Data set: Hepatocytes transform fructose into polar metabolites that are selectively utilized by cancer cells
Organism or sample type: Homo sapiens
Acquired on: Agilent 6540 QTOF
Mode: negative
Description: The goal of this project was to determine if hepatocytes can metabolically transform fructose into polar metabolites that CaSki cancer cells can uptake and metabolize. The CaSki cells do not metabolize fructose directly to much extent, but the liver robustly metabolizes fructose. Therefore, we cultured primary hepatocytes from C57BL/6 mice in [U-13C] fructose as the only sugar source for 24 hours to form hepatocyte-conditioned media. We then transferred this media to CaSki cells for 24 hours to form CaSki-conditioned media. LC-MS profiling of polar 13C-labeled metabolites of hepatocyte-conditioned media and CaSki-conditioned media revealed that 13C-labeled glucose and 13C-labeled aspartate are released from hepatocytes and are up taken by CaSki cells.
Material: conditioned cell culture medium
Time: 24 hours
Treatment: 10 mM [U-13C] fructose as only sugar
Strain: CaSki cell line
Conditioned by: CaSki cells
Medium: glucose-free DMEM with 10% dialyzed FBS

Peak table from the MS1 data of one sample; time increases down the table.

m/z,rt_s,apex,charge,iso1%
111.006,1040,1.1e3,-,-
58.030,1040,8.1e2,-,-
649.816,1040,5.8e2,-,-
561.880,1041,7.8e2,-,-
149.013,1041,7.0e2,-,-
272.977,1042,1.1e3,-,-
151.002,1042,1.0e3,-,-
340.992,1042,7.8e2,-,-
548.872,1043,1.4e3,-,-
60.993,1043,1.1e3,-,-
348.876,1043,8.0e2,-,-
264.958,1043,6.8e2,-,-
388.973,1044,1.4e3,-,-
372.975,1044,7.8e2,-,-
241.001,1045,7.9e2,-,-
550.847,1045,7.0e2,-,-
394.882,1045,5.8e2,-,-
340.911,1046,6.3e2,-,-
325.186,1046,6.2e2,-,-
173.002,1047,6.7e2,-,-
222.992,1047,6.1e2,-,-
170.998,1048,9.4e2,-,-
290.991,1048,8.2e2,-,-
196.870,1048,7.9e2,-,-
461.905,1048,6.5e2,-,-
160.952,1048,5.5e2,-,-
239.980,1049,8.5e2,-,-
112.941,1049,6.1e2,-,-
117.956,1049,5.5e2,-,-
338.911,1050,1.2e3,-,-
175.964,1050,9.7e2,-,-
272.983,1050,7.7e2,-,-
428.839,1050,7.4e2,-,-
115.004,1050,6.3e2,-,-
160.948,1050,5.5e2,-,-
438.969,1051,1.2e3,-,-
158.994,1051,1.1e3,-,-
193.028,1051,9.1e2,-,-
426.841,1051,7.3e2,-,-
649.813,1052,8.9e2,-,-
180.996,1053,6.4e2,-,-
372.903,1054,1.1e3,-,-
196.868,1055,9.3e2,-,-
651.810,1055,9.1e2,-,-
428.845,1055,7.9e2,-,-
746.817,1055,7.4e2,-,-
236.928,1055,6.2e2,-,-
340.905,1055,5.4e2,-,-
312.906,1056,6.9e2,-,-
180.991,1056,6.4e2,-,-
340.990,1056,6.0e2,-,-
544.972,1057,9.7e2,-,-
748.788,1057,6.0e2,-,-
191.135,1058,1.0e3,-,-
142.018,1058,7.0e2,-,-
106.004,1059,7.0e2,-,-
175.063,1060,1.6e3,-,-
649.805,1060,5.4e2,-,-
60.996,1061,1.3e3,-,-
87.007,1061,6.8e2,-,-
348.873,1062,1.0e3,-,-
570.853,1062,7.5e2,-,-
372.971,1062,7.1e2,-,-
116.933,1062,7.0e2,-,-
178.997,1063,6.4e2,-,-
644.964,1064,8.6e2,-,-
417.848,1064,7.1e2,-,-
372.907,1065,1.2e3,-,-
262.959,1066,9.9e2,-,-
240.997,1066,9.2e2,-,-
325.189,1066,7.9e2,-,-
388.972,1068,1.3e3,-,-
158.992,1068,1.0e3,-,-
150.098,1069,5.7e2,-,-
294.183,1070,1.0e3,-,-
114.938,1070,9.4e2,-,-
193.028,1070,6.4e2,-,-
256.240,1071,6.8e2,-,-
182.991,1071,6.6e2,-,-
330.909,1072,1.8e3,-,-
150.999,1072,1.2e3,-,-
103.003,1072,7.8e2,-,-
196.941,1073,1.5e3,-,-
372.904,1073,1.1e3,-,-
196.871,1073,8.1e2,-,-
338.973,1074,1.1e3,-,-
194.871,1074,1.0e3,-,-
325.185,1074,9.0e2,-,-
237.127,1074,6.5e2,-,-
96.976,1075,1.4e3,-,-
147.030,1075,7.3e2,-,-
256.244,1075,7.3e2,-,-
230.992,1076,9.5e2,-,-
419.842,1076,7.7e2,-,-
438.972,1077,8.5e2,-,-
239.977,1077,6.4e2,-,-
416.871,1077,5.5e2,-,-
330.911,1078,1.7e3,-,-
311.172,1078,8.4e2,-,-
149.007,1078,6.4e2,-,-
356.174,1079,9.5e2,-,-
112.991,1079,6.9e2,-,-
236.938,1079,5.4e2,-,-
142.017,1080,1.5e3,-,-
158.995,1080,8.3e2,-,-
272.982,1080,8.0e2,-,-
488.963,1081,7.1e2,-,-
340.912,1083,6.0e2,-,-
160.951,1084,7.3e2,-,-
348.876,1086,1.0e3,-,-
594.971,1086,8.9e2,-,-
330.907,1087,1.6e3,-,-
172.963,1087,1.3e3,-,-
282.988,1087,8.3e2,-,-
426.840,1088,6.5e2,-,-
394.887,1089,9.3e2,-,-
570.851,1089,8.0e2,-,-
149.008,1090,7.3e2,-,-
96.976,1091,1.6e3,-,-
196.870,1091,1.0e3,-,-
356.178,1091,7.8e2,-,-
325.187,1094,8.4e2,-,-
438.973,1094,7.9e2,-,-
210.984,1094,5.8e2,-,-
438.967,1095,8.5e2,-,-
180.992,1095,7.1e2,-,-
111.008,1095,6.1e2,-,-
272.986,1095,5.9e2,-,-
490.971,1096,1.1e3,-,-
240.996,1096,6.5e2,-,-
149.007,1098,6.3e2,-,-
114.937,1099,1.0e3,-,-
98.962,1100,6.4e2,-,-
390.987,1100,5.5e2,-,-
644.969,1101,8.7e2,-,-
594.972,1102,7.7e2,-,-
111.004,1102,7.6e2,-,-
106.004,1102,6.7e2,-,-
372.903,1102,6.4e2,-,-
60.010,1102,5.7e2,-,-
338.909,1103,9.8e2,-,-
241.000,1103,5.4e2,-,-
112.986,1104,1.3e3,-,-
237.129,1104,5.9e2,-,-
494.974,1105,1.1e3,-,-
158.996,1105,8.2e2,-,-
428.849,1105,6.5e2,-,-
160.950,1105,5.9e2,-,-
128.037,1106,9.1e2,-,-
104.002,1107,8.8e2,-,-
185.083,1107,6.2e2,-,-
290.996,1108,7.5e2,-,-
488.969,1108,6.0e2,-,-
699.609,1108,5.5e2,-,-
123.991,1109,7.2e2,-,-
117.957,1109,6.2e2,-,-
644.966,1110,9.2e2,-,-
282.984,1110,6.5e2,-,-
311.170,1110,5.5e2,-,-
103.003,1110,5.5e2,-,-
544.972,1111,1.1e3,-,-
176.846,1111,8.3e2,-,-
135.950,1114,5.4e2,-,-
178.844,1115,1.2e3,-,-
95.982,1115,1.1e3,-,-
123.990,1115,7.6e2,-,-
594.966,1116,8.6e2,-,-
112.987,1117,9.7e2,-,-
419.838,1117,6.7e2,-,-
494.977,1118,1.3e3,-,-
651.807,1118,7.3e2,-,-
294.181,1119,1.1e3,-,-
338.968,1119,6.8e2,-,-
60.997,1121,1.1e3,-,-
116.958,1121,9.6e2,-,-
694.963,1121,9.4e2,-,-
417.842,1121,9.1e2,-,-
388.973,1121,8.2e2,-,-
160.951,1121,7.9e2,-,-
324.890,1121,6.9e2,-,-
111.004,1122,7.2e2,-,-
122.974,1122,6.8e2,-,-
142.016,1123,1.1e3,-,-
194.874,1123,1.0e3,-,-
284.271,1123,9.1e2,-,-
98.965,1123,8.4e2,-,-
325.184,1123,8.1e2,-,-
182.992,1125,7.7e2,-,-
340.906,1125,6.5e2,-,-
180.844,1125,5.7e2,-,-
230.990,1126,1.1e3,-,-
544.972,1126,9.6e2,-,-
438.969,1126,8.4e2,-,-
128.037,1126,6.9e2,-,-
230.993,1127,9.4e2,-,-
101.990,1127,6.2e2,-,-
340.990,1127,6.0e2,-,-
115.006,1127,5.4e2,-,-
140.984,1128,1.4e3,-,-
240.997,1128,7.1e2,-,-
